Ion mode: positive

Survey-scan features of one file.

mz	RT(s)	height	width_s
583.419	972	7.5e1	3
144.984	972	4.8e1	77
733.484	972	4.3e1	4
625.357	972	4.3e1	4
537.872	972	6.2e1	5
516.368	972	4.7e1	4
694.381	973	1.3e2	4
515.860	973	5.5e1	5
780.565	973	4.1e1	7
491.374	973	5.4e1	12
738.560	974	8.7e1	3
598.497	974	7.9e1	5
513.377	974	6.4e1	5
1013.711	974	5.4e1	6
716.576	974	2.2e2	4
554.518	974	1.1e2	4
493.847	974	5.0e1	2
513.385	974	4.4e1	5
964.720	975	5.9e1	4
969.680	976	5.1e1	6
1235.567	976	2.0e2	6
1230.584	976	1.3e2	8
721.284	976	9.4e1	7
1262.581	976	9.0e1	7
1252.546	976	5.3e1	7
925.650	977	6.8e1	6
642.307	977	2.2e2	7
1279.578	977	9.9e1	6
677.275	977	8.7e1	7
1251.559	977	6.0e1	6
605.013	977	4.6e1	4
612.554	978	2.0e2	5
682.329	978	1.2e2	4
613.466	978	9.9e1	5
742.294	978	8.3e1	5
723.297	978	5.2e1	3
661.278	978	5.0e1	4
1243.582	978	4.3e1	3
666.324	978	1.8e2	3
1212.578	978	1.7e2	7
714.310	978	1.5e2	5
1245.578	978	1.4e2	7
728.300	978	1.3e2	7
717.295	978	1.2e2	7
663.307	978	1.1e2	6
686.294	978	8.9e1	8
1251.540	978	6.6e1	6
726.304	978	6.1e1	5
751.306	978	4.8e1	8
1321.507	978	4.6e1	3
1295.593	978	4.4e1	4
713.290	979	2.0e2	7
678.297	979	1.9e2	7
1229.584	979	1.9e2	7
662.305	979	1.5e2	4
611.379	979	1.4e2	6
717.289	979	1.3e2	9
1261.572	979	1.3e2	6
716.332	979	1.1e2	6
1227.569	979	9.3e1	6
1218.621	979	8.2e1	4
744.296	979	8.1e1	7
730.303	979	8.1e1	7
650.306	979	7.2e1	5
733.285	979	5.2e1	6
740.298	979	5.1e1	7
1243.557	979	4.7e1	4
1248.591	979	4.6e1	6
722.292	979	4.6e1	7
696.304	979	2.2e2	6
613.260	979	1.8e2	6
687.281	979	1.8e2	9
698.321	979	1.5e2	6
710.306	979	1.4e2	6
711.293	979	1.1e2	6
716.323	979	1.1e2	4
612.962	979	8.9e1	7
751.174	979	8.2e1	7
707.298	979	7.9e1	9
686.284	979	7.8e1	4
881.626	979	7.3e1	6
593.279	979	4.1e1	3
739.291	979	4.1e1	9
705.283	980	2.1e2	8
741.288	980	1.3e2	6
729.293	980	7.9e1	8
1231.584	980	7.0e1	6
627.297	980	5.4e1	7
746.296	980	5.2e1	6
319.639	980	4.2e1	6
608.542	980	1.9e2	6
595.260	980	1.2e2	9
389.134	980	6.8e1	10
320.145	980	5.4e1	6
735.290	980	5.1e1	6
273.132	980	4.9e1	8
853.573	980	4.6e1	6
643.296	981	9.7e1	7
257.130	981	7.0e1	8
581.242	981	6.6e1	10
